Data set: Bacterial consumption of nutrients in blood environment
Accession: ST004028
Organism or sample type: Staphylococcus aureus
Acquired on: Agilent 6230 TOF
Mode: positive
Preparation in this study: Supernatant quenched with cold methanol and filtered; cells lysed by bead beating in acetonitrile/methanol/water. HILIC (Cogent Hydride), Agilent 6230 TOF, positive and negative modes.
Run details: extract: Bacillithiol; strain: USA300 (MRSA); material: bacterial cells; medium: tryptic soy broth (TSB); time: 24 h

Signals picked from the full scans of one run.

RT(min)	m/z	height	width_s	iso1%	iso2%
8.98	396.143	5.9e3	8	-	-
8.98	310.201	5.9e3	13	-	-
8.99	263.195	3.2e4	7	-	-
8.99	199.111	1.8e4	14	-	-
8.99	248.193	1.5e4	5	-	-
8.99	142.070	7.8e3	11	-	-
8.99	207.167	7.7e3	8	-	-
9.04	357.091	2.8e4	7	13	17
9.04	292.025	1.3e4	7	-	-
9.04	221.193	1.2e4	7	-	-
9.04	488.332	6.1e3	9	-	-
9.06	416.131	1.5e4	8	22	-
9.06	214.007	1.4e4	8	-	-
9.06	409.105	1.4e4	8	-	-
9.06	425.078	8.7e3	7	-	-
9.06	542.156	8.4e3	7	-	-
9.06	229.981	6.6e3	7	-	-
9.08	474.169	3.3e4	8	21	18
9.08	526.181	1.7e4	10	-	-
9.08	650.286	1.7e4	11	31	-
9.08	666.260	6.9e3	9	-	-
9.08	477.092	6.2e3	7	-	-
9.08	347.062	5.7e3	8	-	-
9.09	331.088	1.5e4	10	-	-
9.09	591.245	1.2e4	8	-	-
9.09	659.234	6.2e3	5	-	-
9.09	464.141	5.8e3	9	-	-
9.11	448.167	1.7e4	12	23	41
9.11	643.259	1.6e4	8	25	-
9.11	767.362	1.1e4	10	40	22
9.13	356.192	4.4e4	21	19	-
9.13	692.349	3.2e4	7	37	17
9.13	628.298	1.2e4	19	-	-
9.13	760.336	1.1e4	8	-	-
9.14	565.245	1.3e4	14	-	-
9.14	809.423	1.2e4	10	38	-
9.14	745.366	8.5e3	15	37	-
9.16	624.360	2.5e4	9	31	14
9.16	682.321	9.7e3	12	40	52
9.16	884.440	7.9e3	11	43	-
9.18	741.440	9.7e3	7	31	-
9.18	858.516	7.1e3	7	45	-
9.19	608.389	3.4e4	9	29	7
9.19	842.543	2.9e4	7	43	13
9.19	959.619	2.3e4	6	47	15
9.19	590.349	9.2e3	11	-	-
9.19	729.407	9.1e3	11	37	-
9.19	703.485	8.0e3	6	43	-
9.19	869.465	6.8e3	11	-	-
9.21	793.452	2.8e4	10	37	12
9.21	783.426	1.4e4	9	36	38
9.21	910.528	1.2e4	9	44	-
9.21	900.499	8.0e3	9	-	-
9.21	846.482	6.9e3	9	44	-
9.21	985.538	6.7e3	10	42	-
9.23	666.347	2.4e4	12	32	-
9.23	612.330	2.2e4	15	35	14
9.23	668.356	1.2e4	15	37	-
9.23	861.437	7.5e3	12	53	-
9.24	868.465	1.6e4	11	-	-
9.26	744.358	1.8e4	14	-	-
9.26	445.369	6.3e3	18	-	-
9.28	549.270	3.0e4	13	25	38
9.28	734.335	6.5e3	14	49	38
9.29	627.285	2.2e4	16	-	-
9.29	751.388	1.9e4	15	38	14
9.31	500.228	2.4e4	8	32	-
9.31	295.218	1.6e4	20	-	-
9.31	267.214	9.3e3	20	25	-
9.31	617.259	6.7e3	13	35	-
9.33	177.163	4.6e4	10	-	-
9.33	432.192	3.0e4	14	20	38
9.33	315.113	2.6e4	14	15	34
9.33	510.208	1.8e4	21	-	-
9.33	575.192	7.3e3	8	-	-
9.34	634.311	3.2e4	12	28	12
9.34	221.192	1.1e4	11	-	-
9.34	200.027	8.7e3	7	-	-
9.36	198.032	2.3e4	12	-	-
9.36	276.049	1.5e4	13	-	-
9.36	393.130	1.2e4	17	-	-
9.36	458.114	8.6e3	11	-	-
9.36	266.021	6.4e3	10	-	-
9.38	517.242	3.7e4	28	24	9
9.38	364.253	3.0e4	15	23	-
9.38	400.156	2.7e4	10	-	-
9.38	488.332	1.0e4	11	37	-
9.38	334.191	6.6e3	7	-	-
9.39	294.217	4.8e4	21	-	-
9.39	358.240	3.2e4	15	28	-
9.39	275.215	1.2e4	6	-	-
9.39	472.366	7.4e3	16	-	-
9.41	399.128	3.0e4	22	-	-
9.41	248.200	2.1e4	13	-	-
9.41	229.156	1.4e4	14	-	-
9.41	430.254	7.5e3	26	-	-
9.44	290.213	1.6e4	12	-	-
9.44	106.950	1.2e4	21	-	-
9.44	147.979	8.5e3	23	-	-
9.44	218.158	6.1e3	16	-	-
9.46	176.143	3.4e4	26	-	-
9.46	372.185	1.7e4	10	29	-
9.46	334.238	1.5e4	13	-	-
9.46	290.165	6.3e3	15	-	-
9.48	121.016	4.4e4	31	-	-
9.48	261.183	1.3e4	8	-	-
9.48	158.147	1.2e4	6	-	-
9.48	230.188	8.9e3	21	-	-
9.48	329.283	7.1e3	14	-	-
9.49	380.219	1.0e4	15	-	-
9.49	173.129	1.0e4	13	-	-
9.49	255.108	8.4e3	9	-	-
9.49	345.229	8.2e3	9	-	-
9.49	313.231	6.9e3	15	-	-
9.49	217.158	6.7e3	9	-	-
9.51	224.131	1.8e4	13	-	-
9.51	299.145	1.2e4	13	-	-
9.51	108.077	8.8e3	15	-	-
9.53	178.138	4.0e4	26	-	-
9.53	328.292	2.6e4	136	-	-
9.53	606.294	2.5e4	25	34	-
9.53	182.061	2.0e4	11	-	-
9.53	441.237	7.3e3	36	-	-
9.53	265.183	7.0e3	6	-	-
9.53	322.187	6.4e3	21	-	-
9.53	397.244	6.0e3	6	-	-
9.54	516.250	2.9e4	74	-	-
9.54	207.116	2.5e4	11	-	-
9.54	203.155	1.2e4	11	-	-
9.54	218.153	6.2e3	17	-	-
9.56	164.999	9.1e3	69	-	-
9.56	145.111	8.9e3	4	-	-
9.58	488.204	2.0e4	36	-	-
9.58	74.061	1.4e4	71	-	-
9.58	143.069	1.1e4	68	-	-
9.58	552.285	8.5e3	43	-	-
9.58	416.158	7.5e3	9	-	-
9.58	104.071	6.1e3	58	-	-
9.59	271.171	9.4e3	13	-	-
9.59	196.100	8.7e3	18	-	-
9.59	678.320	7.5e3	27	-	-
9.59	457.351	6.6e3	30	-	-
9.59	215.137	5.8e3	12	-	-
9.61	88.110	2.7e4	72	-	-
9.61	228.142	1.8e4	62	-	-
9.61	299.071	1.5e4	5	-	-
9.61	234.186	1.2e4	16	-	-
9.61	98.096	1.0e4	25	-	-
9.61	202.218	8.3e3	15	-	-
9.61	154.086	6.8e3	13	-	-
9.61	1090.425	6.3e3	72	-	-
9.63	541.248	1.4e4	70	33	-
9.63	295.214	6.9e3	9	-	-
9.63	195.124	6.2e3	23	-	-
9.64	676.600	1.2e4	41	53	-
9.64	256.053	1.2e4	64	-	-
9.64	286.180	9.2e3	29	-	-
9.66	254.168	1.5e4	11	-	-
9.66	264.198	1.4e4	48	-	-
9.66	269.109	8.4e3	28	-	-
9.66	940.394	7.4e3	37	67	-
9.68	369.253	1.2e4	24	-	-
9.68	202.220	8.9e3	81	-	-
9.68	393.216	8.2e3	21	-	-
9.68	969.423	7.7e3	78	-	-
9.68	325.135	6.7e3	9	-	-
9.68	397.227	6.2e3	14	-	-
9.69	87.091	2.6e4	71	-	-
9.69	301.180	1.6e4	11	-	-
9.69	186.116	1.4e4	56	-	-
9.69	823.220	8.7e3	79	-	-
9.69	94.065	8.1e3	70	-	-
9.71	210.120	1.3e4	65	-	-
9.71	133.128	1.3e4	17	-	-
9.71	680.480	6.7e3	149	-	-
9.71	641.122	6.2e3	123	-	-
9.73	277.069	4.0e4	24	-	-
9.73	184.098	2.0e4	38	-	-
9.73	523.414	1.9e4	47	-	-
9.73	200.131	1.5e4	54	-	-
9.73	96.078	1.2e4	54	-	-
9.73	638.257	6.3e3	40	-	-
9.73	327.203	6.1e3	12	-	-
9.74	206.134	3.2e4	21	22	-
9.74	717.348	1.0e4	77	-	-
9.74	149.124	6.5e3	42	-	-
9.74	744.343	6.5e3	210	-	-
9.76	837.346	2.1e4	73	-	-
9.76	299.054	1.2e4	13	-	-
9.76	203.109	9.0e3	9	-	-
9.76	329.277	7.0e3	13	-	-
9.76	380.345	6.1e3	116	-	-
9.78	83.058	2.1e4	65	-	-
9.78	382.182	1.5e4	9	-	-
9.78	224.121	6.7e3	6	-	-
9.78	419.049	6.4e3	67	-	-
9.79	400.158	3.0e4	20	-	-
9.79	737.288	2.6e4	22	35	23
9.79	759.271	2.1e4	24	-	-
9.79	781.252	1.9e4	24	37	-
9.79	86.060	9.8e3	58	-	-
9.79	715.309	9.0e3	23	-	-
9.79	215.140	6.2e3	14	-	-
9.81	133.126	1.4e4	31	-	-
9.81	142.133	1.4e4	19	-	-
9.81	312.119	9.1e3	64	-	-
9.81	524.408	8.5e3	22	-	-
9.81	544.162	7.9e3	49	-	-
9.81	437.243	7.9e3	62	-	-
9.81	465.259	7.4e3	32	-	-
9.81	311.124	7.3e3	9	-	-
9.81	768.160	6.5e3	80	-	-
9.81	579.134	5.7e3	62	-	-
9.83	412.223	3.2e4	16	32	-
9.83	803.234	1.6e4	28	-	-
9.83	148.119	1.5e4	37	-	-
9.84	135.118	8.4e3	33	-	-
9.84	348.178	6.8e3	11	-	-
9.84	331.213	6.6e3	18	-	-
9.84	144.111	6.5e3	5	-	-
9.86	235.128	5.0e4	14	16	-
9.86	352.206	2.9e4	15	-	-
9.86	320.143	1.6e4	49	-	-
9.86	248.182	1.6e4	11	-	-
9.86	349.190	1.5e4	144	-	-
9.86	601.115	1.3e4	68	-	-
9.86	341.036	1.3e4	134	-	-
9.86	321.147	1.0e4	63	-	-
9.86	222.160	8.7e3	30	-	-
9.86	1089.421	8.1e3	73	-	-
9.86	760.276	7.9e3	23	-	-
9.86	861.191	7.5e3	34	-	-
9.86	87.056	6.8e3	63	-	-
9.86	761.274	6.8e3	32	-	-
9.86	603.114	6.5e3	61	-	-
9.88	925.398	1.3e4	74	-	-
9.88	154.063	9.8e3	11	-	-
9.88	802.515	7.9e3	46	64	-
9.88	310.208	7.1e3	53	-	-
9.88	224.117	7.1e3	21	-	-
9.88	586.278	6.6e3	72	-	-
9.88	674.327	6.5e3	75	-	-
9.88	209.111	6.3e3	10	-	-
9.88	266.167	6.2e3	6	-	-
9.88	661.069	5.9e3	84	-	-
9.89	629.298	1.7e4	75	-	-
9.89	138.099	1.6e4	21	-	-
9.89	315.154	1.3e4	17	-	-
9.89	269.113	9.0e3	23	-	-
9.89	438.385	8.6e3	145	-	-
9.89	624.338	8.6e3	105	-	-
9.89	659.071	7.8e3	90	-	-
9.89	394.243	7.0e3	34	-	-
9.89	322.191	6.6e3	11	-	-
9.89	186.158	6.3e3	12	-	-
9.89	293.182	6.1e3	45	-	-
9.91	298.135	2.1e4	9	-	-
9.93	133.127	1.4e4	11	-	-
9.94	354.146	3.8e4	11	20	-
9.94	471.224	1.5e4	15	32	-
9.94	128.107	1.4e4	151	-	-
9.94	421.240	1.3e4	57	-	-
9.94	1045.396	9.7e3	70	-	-
9.94	385.166	8.5e3	63	-	-
9.94	372.131	6.6e3	44	-	-
9.94	454.221	6.1e3	65	-	-
9.96	186.225	3.1e4	144	-	-
9.96	749.297	1.7e4	68	-	-
9.96	838.350	1.1e4	73	-	-
9.96	882.376	1.0e4	74	-	-
9.96	400.318	9.9e3	74	-	-
9.96	447.179	9.4e3	47	-	-
9.96	72.081	8.3e3	69	-	-
9.96	413.329	7.4e3	42	-	-
9.96	562.248	6.9e3	53	-	-
9.96	522.302	6.7e3	8	-	-
9.96	481.275	6.4e3	57	-	-
9.96	1133.446	5.8e3	75	-	-
9.98	267.187	1.4e4	14	-	-
9.98	229.147	8.8e3	55	-	-
9.98	264.113	8.8e3	68	-	-
9.98	705.273	8.1e3	64	-	-
9.98	310.203	8.0e3	9	-	-
9.98	299.052	7.8e3	9	-	-
9.98	524.399	7.4e3	20	-	-
9.98	422.238	7.3e3	59	-	-
9.98	170.156	6.3e3	84	-	-
9.98	327.210	6.1e3	14	-	-
9.99	132.138	4.2e4	73	-	-
9.99	312.236	1.4e4	68	-	-
9.99	174.132	7.8e3	13	-	-
9.99	318.243	7.4e3	19	-	-
9.99	203.086	6.5e3	12	-	-
9.99	214.116	5.9e3	24	-	-
10.01	298.091	2.7e4	8	-	-
10.01	313.197	1.4e4	10	-	-
10.01	429.325	1.2e4	104	-	-
10.01	794.326	1.1e4	71	-	-
10.01	1001.370	1.0e4	68	-	-
10.01	69.044	9.5e3	67	-	-
10.01	825.219	7.6e3	77	-	-
10.01	353.131	5.9e3	36	-	-
10.03	173.131	2.7e4	14	-	-
10.03	171.188	1.4e4	128	-	-
10.03	487.366	1.2e4	100	-	-
10.03	408.318	6.4e3	27	-	-
10.03	339.212	6.4e3	62	-	-
10.03	146.982	6.1e3	137	-	-
10.03	316.229	5.9e3	45	-	-
10.04	384.158	4.1e4	78	-	-
10.04	90.091	3.8e4	38	-	-
10.04	412.153	1.5e4	48	-	-
10.04	769.156	1.3e4	81	-	-
10.04	190.147	1.2e4	23	-	-
10.04	144.984	1.2e4	142	-	-
10.04	113.107	1.0e4	55	-	-
10.04	957.346	7.7e3	65	63	-
10.04	195.123	7.5e3	43	-	-
10.04	361.200	7.4e3	11	-	-
10.06	453.217	1.9e4	67	-	-
10.06	767.158	1.4e4	85	-	-
10.06	358.988	1.3e4	67	-	-
10.06	191.052	6.9e3	70	-	-
10.06	522.316	6.2e3	19	-	-
10.06	539.322	5.8e3	25	-	-
10.08	399.315	3.4e4	73	-	-
10.08	793.321	2.1e4	72	-	-
10.08	430.169	1.3e4	46	-	-
10.08	471.113	1.1e4	61	-	-
10.08	750.301	8.3e3	67	-	-
10.08	531.392	7.5e3	119	-	-
10.09	265.184	1.5e4	33	-	-
10.09	341.270	9.2e3	47	-	-
10.09	310.206	7.4e3	11	-	-
10.09	1046.400	6.9e3	70	-	-
10.09	761.373	6.9e3	79	-	-
10.09	365.191	6.8e3	13	-	-
10.09	575.417	5.8e3	109	-	-
10.11	78.091	2.1e4	158	-	-
10.11	498.271	1.8e4	12	-	-
10.11	881.371	1.8e4	74	-	-
10.11	561.238	1.7e4	53	-	-
10.11	713.094	1.1e4	81	-	-
10.11	115.087	9.3e3	58	-	-
10.11	397.226	7.6e3	6	-	-
10.11	769.307	7.4e3	44	-	-
10.11	298.218	7.0e3	14	-	-
10.11	192.127	6.7e3	24	-	-
10.11	136.125	6.1e3	20	-	-
10.13	194.122	3.2e4	66	-	-
10.13	355.288	2.4e4	61	-	-
10.13	397.173	1.2e4	6	-	-
10.13	389.143	1.0e4	43	-	-
10.13	206.069	8.7e3	70	-	-
10.13	407.339	7.6e3	40	-	-
10.13	431.177	7.5e3	35	-	-
10.13	685.436	5.9e3	37	-	-
10.14	489.216	5.0e4	58	-	-
10.14	415.049	2.3e4	64	-	-
10.14	435.207	2.3e4	53	-	-
10.14	823.314	1.7e4	50	-	-
10.14	226.153	1.6e4	13	-	-
10.14	250.183	8.1e3	36	-	-
10.14	473.352	7.5e3	102	-	-
10.14	436.215	7.0e3	53	-	-
10.14	344.229	6.1e3	60	-	-
10.14	770.158	5.8e3	79	-	-
10.16	559.523	2.2e4	47	-	-
10.16	217.111	2.2e4	64	-	-
10.16	417.047	1.5e4	63	-	-
10.16	182.018	7.2e3	76	-	-
10.16	215.132	6.6e3	37	-	-
10.16	359.137	6.1e3	39	-	-
10.18	173.079	2.3e4	58	-	-
10.18	371.126	2.3e4	47	-	-
10.18	266.182	1.9e4	11	-	-
10.18	185.119	1.6e4	69	-	-
10.18	429.171	1.3e4	48	-	-
10.18	310.158	8.9e3	11	-	-
10.18	444.342	7.9e3	72	-	-
10.18	400.992	6.9e3	111	-	-
10.18	269.116	6.6e3	19	-	-
10.19	254.126	8.0e3	7	-	-
10.19	538.398	7.8e3	40	-	-
10.19	663.459	7.2e3	149	-	-
10.19	188.142	7.1e3	28	-	-
10.19	318.241	6.7e3	27	-	-
10.19	408.320	6.6e3	33	-	-
10.19	1002.374	6.6e3	69	-	-
10.19	479.243	6.3e3	11	-	-
10.21	379.178	4.1e4	11	21	-
10.21	244.207	2.0e4	13	-	-
10.21	849.720	1.8e4	11	53	-
10.21	281.136	1.4e4	7	-	-
10.21	249.141	1.1e4	9	-	-
10.21	360.985	8.1e3	69	-	-
10.21	209.117	7.5e3	13	-	-
10.21	258.041	7.1e3	67	-	-
10.21	369.296	6.9e3	50	-	-
10.21	353.134	6.6e3	24	-	-
